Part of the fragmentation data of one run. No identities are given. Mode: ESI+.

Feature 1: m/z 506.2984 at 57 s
279.1348 (5), 294.1818 (10), 310.1769 (100), 311.1801 (19), 328.1951 (7), 391.2354 (4), 407.2298 (90), 408.2326 (19), 502.2987 (4), 506.2981 (15)

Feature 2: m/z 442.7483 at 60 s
292.2029 (25), 292.7038 (11), 328.1956 (100), 328.6964 (30), 329.1978 (10), 385.7280 (13), 398.2406 (9), 434.2352 (28), 434.7376 (13), 442.7485 (48)

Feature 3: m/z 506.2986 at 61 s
279.1349 (7), 294.1827 (13), 310.1768 (100), 311.1796 (14), 328.1948 (11), 328.6963 (7), 407.2298 (78), 408.2331 (23), 504.2806 (6), 506.2987 (23)

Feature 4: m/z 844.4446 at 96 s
376.2190 (1), 404.1339 (1), 456.2079 (1), 584.3039 (1), 602.3159 (4), 603.3183 (1), 826.4371 (1), 841.4467 (1), 842.4724 (1), 844.4442 (100)

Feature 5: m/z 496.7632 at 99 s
255.1452 (36), 263.1403 (38), 281.1127 (81), 323.1830 (90), 330.1316 (36), 374.1926 (49), 374.6948 (35), 381.1521 (85), 438.1714 (44), 480.2210 (100)

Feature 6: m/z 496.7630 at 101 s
263.1395 (57), 270.1086 (42), 281.1146 (60), 323.1839 (49), 330.1286 (54), 351.1791 (49), 381.1521 (89), 383.1931 (39), 438.1727 (44), 480.2216 (100)

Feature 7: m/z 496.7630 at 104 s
252.1093 (36), 264.1428 (38), 323.1830 (65), 345.6831 (46), 351.1781 (50), 374.1934 (76), 381.1529 (40), 383.1947 (35), 480.2214 (100), 481.2181 (45)

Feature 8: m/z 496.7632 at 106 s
267.1636 (27), 323.1833 (44), 324.1309 (30), 351.1787 (57), 374.1928 (79), 374.6951 (27), 381.1521 (65), 438.1758 (46), 480.2214 (100), 481.2218 (27)

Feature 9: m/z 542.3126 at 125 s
297.1557 (42), 311.1717 (82), 315.1666 (36), 328.6898 (100), 329.1875 (55), 382.2438 (56), 410.2432 (59), 428.2513 (30), 460.2544 (36), 540.3141 (32)

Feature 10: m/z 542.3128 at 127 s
297.1566 (39), 311.1718 (96), 315.1673 (38), 328.6904 (100), 329.1862 (35), 365.2188 (29), 382.2474 (45), 400.2551 (36), 410.2411 (83), 460.2519 (28)

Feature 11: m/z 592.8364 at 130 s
263.1395 (100), 279.1327 (15), 311.1717 (14), 315.1644 (24), 360.1928 (16), 378.1645 (21), 379.2143 (19), 382.2467 (16), 400.2561 (22), 410.2406 (26)

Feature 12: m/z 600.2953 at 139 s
272.1357 (23), 284.1398 (51), 334.1795 (31), 341.1620 (28), 382.7058 (21), 504.2563 (24), 533.2360 (87), 534.2374 (32), 554.2687 (100), 555.2722 (26)

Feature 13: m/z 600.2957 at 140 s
256.1443 (24), 272.1358 (23), 284.1396 (50), 341.1608 (37), 428.1928 (22), 504.2571 (24), 533.2363 (100), 534.2396 (25), 554.2690 (90), 555.2717 (25)

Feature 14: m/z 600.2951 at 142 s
256.1450 (34), 272.1360 (23), 284.1396 (61), 334.1798 (32), 341.1615 (31), 382.7072 (29), 428.1925 (34), 533.2370 (87), 554.2681 (100), 555.2706 (26)

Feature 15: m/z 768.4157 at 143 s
245.1140 (17), 356.2196 (7), 411.2249 (5), 413.2039 (100), 414.2075 (18), 453.2722 (4), 524.3092 (16), 525.3113 (6), 526.2888 (8), 768.4154 (17)

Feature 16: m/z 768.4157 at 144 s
245.1142 (18), 356.2176 (10), 411.2239 (6), 413.2041 (100), 414.2069 (17), 524.3083 (19), 525.3114 (7), 526.2880 (11), 764.4010 (6), 768.4164 (17)

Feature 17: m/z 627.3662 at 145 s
263.1382 (9), 300.1555 (8), 313.2234 (29), 402.2361 (9), 467.2614 (8), 477.7467 (8), 596.3401 (20), 623.0330 (100), 624.0328 (37), 627.3732 (9)

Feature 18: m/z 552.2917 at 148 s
262.1190 (12), 319.1617 (27), 326.1718 (9), 377.1464 (10), 431.1912 (4), 432.2460 (6), 476.2151 (8), 511.2883 (7), 529.2990 (100), 530.3020 (26)

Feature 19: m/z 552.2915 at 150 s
262.1187 (11), 319.1615 (22), 326.1716 (10), 361.1869 (5), 377.1457 (11), 432.2438 (8), 476.2148 (9), 511.2895 (9), 529.2990 (100), 530.3010 (22)

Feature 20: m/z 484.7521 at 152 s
245.1129 (3), 255.1098 (3), 255.1334 (4), 272.1357 (15), 273.1361 (4), 283.1409 (4), 302.1499 (100), 303.1530 (13), 440.2249 (12), 441.2295 (4)

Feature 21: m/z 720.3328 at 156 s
256.1442 (11), 284.1396 (19), 341.1610 (16), 428.1931 (15), 454.2172 (14), 515.2270 (9), 533.2362 (100), 534.2386 (27), 646.3196 (18), 680.3010 (10)

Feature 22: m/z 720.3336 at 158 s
284.1407 (27), 341.1610 (15), 428.1926 (14), 454.2165 (13), 512.2089 (17), 515.2252 (13), 533.2363 (100), 534.2381 (32), 646.3185 (14), 680.3010 (11)

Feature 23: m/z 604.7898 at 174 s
263.1396 (7), 302.1500 (100), 303.1530 (17), 305.1346 (4), 306.1443 (13), 340.6544 (5), 378.1643 (6), 415.2316 (7), 431.7070 (3), 512.2115 (8)

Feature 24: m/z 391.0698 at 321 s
279.9800 (2), 371.0921 (12), 372.0927 (3), 376.2630 (2), 389.2514 (6), 389.2736 (3), 391.0692 (100)

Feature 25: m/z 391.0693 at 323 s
249.0900 (2), 322.2577 (2), 370.0952 (3), 371.0909 (14), 372.0947 (4), 376.2603 (4), 389.2526 (6), 389.2780 (7), 391.0690 (100)

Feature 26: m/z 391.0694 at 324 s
254.9548 (6), 370.0885 (5), 371.0926 (18), 389.2544 (9), 389.2736 (10), 391.0694 (100)

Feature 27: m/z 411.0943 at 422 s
267.0146 (1), 268.9969 (1), 281.0530 (1), 282.0510 (2), 283.0493 (4), 284.0498 (2), 301.0609 (1), 301.1405 (2), 379.2435 (2), 411.0941 (100)

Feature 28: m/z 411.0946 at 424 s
267.0181 (1), 281.0513 (1), 282.0513 (1), 283.0492 (5), 284.0503 (1), 299.0634 (1), 299.2570 (1), 301.0596 (2), 379.2471 (1), 411.0939 (100)

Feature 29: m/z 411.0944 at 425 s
268.9943 (1), 281.0505 (2), 282.0511 (2), 283.0503 (3), 284.0473 (1), 299.2588 (1), 301.0611 (2), 302.0641 (1), 379.2451 (1), 411.0942 (100)

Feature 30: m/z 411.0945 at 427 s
279.2302 (1), 282.0501 (1), 283.0467 (4), 296.1991 (1), 299.2573 (1), 300.0668 (1), 301.0580 (2), 301.1393 (1), 398.3148 (1), 411.0942 (100)

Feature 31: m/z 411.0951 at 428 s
281.0524 (2), 283.0463 (4), 284.0492 (2), 288.0103 (1), 299.2588 (3), 301.0575 (2), 301.1425 (2), 311.1267 (1), 379.2455 (2), 411.0941 (100)

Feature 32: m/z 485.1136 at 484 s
281.0508 (4), 282.0516 (5), 283.0493 (5), 284.0490 (1), 299.0625 (2), 300.0629 (2), 301.0591 (1), 356.0717 (1), 357.0685 (2), 485.1136 (100)

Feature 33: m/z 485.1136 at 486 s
281.0514 (4), 282.0518 (5), 283.0496 (4), 299.0619 (1), 300.0623 (3), 301.0611 (2), 355.0693 (1), 356.0706 (2), 357.0692 (2), 485.1138 (100)

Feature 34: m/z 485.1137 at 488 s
281.0505 (5), 282.0536 (3), 283.0495 (6), 283.1762 (2), 299.0626 (2), 300.0612 (2), 301.0614 (3), 356.0716 (3), 357.0686 (3), 485.1133 (100)

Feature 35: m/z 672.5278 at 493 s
257.2480 (56), 258.2525 (17), 265.1657 (28), 283.2636 (17), 301.2750 (100), 302.2784 (29), 593.3418 (15), 655.5038 (15), 656.5018 (15), 672.5287 (57)

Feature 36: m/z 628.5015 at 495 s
257.2488 (26), 258.2526 (14), 265.1644 (15), 301.2744 (100), 302.2785 (26), 309.1917 (15), 367.2351 (15), 535.4219 (17), 611.4744 (24), 628.4993 (24)

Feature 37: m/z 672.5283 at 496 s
257.2477 (41), 258.2516 (19), 301.2752 (100), 309.1907 (19), 311.2935 (31), 399.1803 (30), 579.4408 (27), 655.4994 (21), 668.6244 (35), 672.5277 (50)

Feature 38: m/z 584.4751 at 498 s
257.2479 (70), 258.2524 (14), 265.1660 (16), 282.2793 (15), 301.2747 (100), 302.2770 (21), 323.2073 (23), 491.3948 (14), 568.4549 (16), 584.4753 (26)

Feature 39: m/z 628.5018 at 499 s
257.2477 (61), 265.1647 (24), 301.2748 (100), 355.0671 (22), 357.1480 (30), 377.2663 (25), 503.2974 (22), 533.3690 (21), 611.4749 (24), 628.5009 (36)

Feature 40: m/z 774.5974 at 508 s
257.2475 (36), 265.1648 (15), 301.2746 (76), 302.2779 (16), 309.1901 (15), 583.4409 (8), 623.4721 (23), 624.4767 (8), 757.5685 (11), 774.5955 (100)

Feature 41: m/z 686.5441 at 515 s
257.2479 (33), 265.1658 (13), 301.2741 (100), 302.2779 (27), 309.1913 (18), 367.2322 (12), 535.4219 (20), 669.5156 (14), 670.5186 (10), 686.5421 (48)

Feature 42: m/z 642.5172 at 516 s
257.2491 (56), 258.2515 (15), 265.1655 (18), 301.2742 (100), 302.2771 (24), 323.2068 (15), 433.3540 (13), 491.3957 (25), 625.4899 (18), 642.5181 (34)

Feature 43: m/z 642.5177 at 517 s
257.2487 (60), 258.2523 (15), 265.1653 (18), 301.2746 (100), 302.2776 (27), 323.2077 (18), 433.3522 (14), 491.3952 (18), 625.4918 (17), 642.5170 (37)

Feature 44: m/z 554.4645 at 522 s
257.2481 (100), 258.2509 (34), 301.2740 (64), 302.2783 (17), 363.3120 (20), 403.3418 (44), 537.4366 (31), 550.6295 (42), 551.3552 (27), 551.6321 (14)

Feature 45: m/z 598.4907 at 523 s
257.2481 (17), 279.1818 (12), 301.2745 (100), 302.2781 (24), 407.3362 (8), 447.3671 (17), 595.3835 (12), 596.3846 (7), 596.5992 (22), 598.4903 (13)

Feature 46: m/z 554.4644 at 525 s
257.2481 (100), 258.2512 (24), 301.2750 (66), 302.2772 (18), 403.3409 (60), 537.4343 (20), 550.6284 (46), 551.3567 (42), 551.6323 (22), 552.3616 (22)

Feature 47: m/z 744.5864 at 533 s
257.2482 (32), 265.1644 (13), 301.2746 (100), 302.2772 (22), 309.1909 (13), 367.2345 (15), 407.3373 (8), 535.4204 (24), 727.5574 (14), 744.5844 (58)

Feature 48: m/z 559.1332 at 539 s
267.0004 (2), 281.0518 (3), 282.0526 (2), 355.0710 (9), 356.0714 (15), 357.0684 (13), 358.0692 (3), 372.1022 (2), 373.1005 (2), 559.1334 (100)

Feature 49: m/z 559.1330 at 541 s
266.9998 (2), 281.0513 (3), 282.0519 (2), 355.0705 (12), 356.0714 (16), 357.0686 (12), 358.0705 (2), 372.1034 (3), 373.0988 (2), 559.1330 (100)

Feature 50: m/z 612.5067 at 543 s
257.2478 (100), 258.2520 (26), 301.2742 (62), 403.3421 (56), 404.3444 (25), 608.3726 (72), 608.6096 (30), 608.8740 (36), 609.3727 (23), 609.6107 (25)

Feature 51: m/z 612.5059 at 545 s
257.2486 (100), 282.2797 (29), 301.2741 (70), 345.3003 (24), 403.3440 (44), 608.3736 (94), 608.6096 (55), 608.8741 (58), 609.3742 (49), 610.6093 (35)

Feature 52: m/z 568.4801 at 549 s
301.2742 (100), 302.2776 (28), 359.3149 (26), 360.3188 (10), 430.9138 (16), 551.4503 (8), 564.3453 (34), 564.8475 (22), 565.3494 (10), 566.6237 (7)

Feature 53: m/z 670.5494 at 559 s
257.2480 (100), 258.2513 (26), 297.2787 (34), 301.2740 (82), 311.2947 (39), 345.3001 (27), 403.3429 (47), 666.6407 (45), 667.6426 (27), 670.5470 (32)

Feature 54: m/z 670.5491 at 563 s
257.2488 (100), 283.2640 (39), 297.2800 (50), 301.2732 (53), 311.2954 (56), 325.3105 (42), 403.3436 (50), 666.6407 (82), 667.6454 (45), 668.6182 (48)

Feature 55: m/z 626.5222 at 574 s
279.1805 (12), 285.2798 (61), 286.2827 (18), 329.3052 (100), 330.3091 (29), 435.3683 (12), 475.3995 (16), 609.4938 (10), 622.0322 (27), 626.5233 (12)

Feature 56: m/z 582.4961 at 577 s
285.2799 (100), 286.2841 (18), 311.1263 (7), 315.2892 (21), 316.2926 (7), 329.3060 (28), 377.2137 (8), 431.3747 (16), 565.4717 (7), 578.6619 (8)

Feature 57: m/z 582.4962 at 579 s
257.2469 (11), 282.2805 (12), 285.2791 (100), 286.2828 (20), 315.2885 (14), 329.3051 (17), 377.2155 (9), 431.3739 (15), 579.3875 (14), 579.4971 (15)

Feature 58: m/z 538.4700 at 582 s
271.2660 (19), 285.2791 (37), 329.3059 (100), 330.3125 (19), 333.1889 (22), 387.3462 (24), 399.2721 (17), 498.2848 (15), 536.5750 (36), 536.6149 (61)

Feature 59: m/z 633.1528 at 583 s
266.9998 (1), 355.0709 (6), 356.0711 (6), 357.0689 (4), 358.0685 (1), 371.1021 (1), 372.1029 (1), 373.0999 (1), 631.4774 (2), 633.1526 (100)

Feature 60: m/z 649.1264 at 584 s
389.2503 (5), 409.2679 (6), 447.2940 (7), 467.3110 (5), 505.3362 (6), 621.4222 (7), 645.4928 (100), 646.4954 (46), 647.4974 (12), 649.1257 (52)

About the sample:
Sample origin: Fungus (unidentified, possibly Aspergillus)
Setting: brine lake
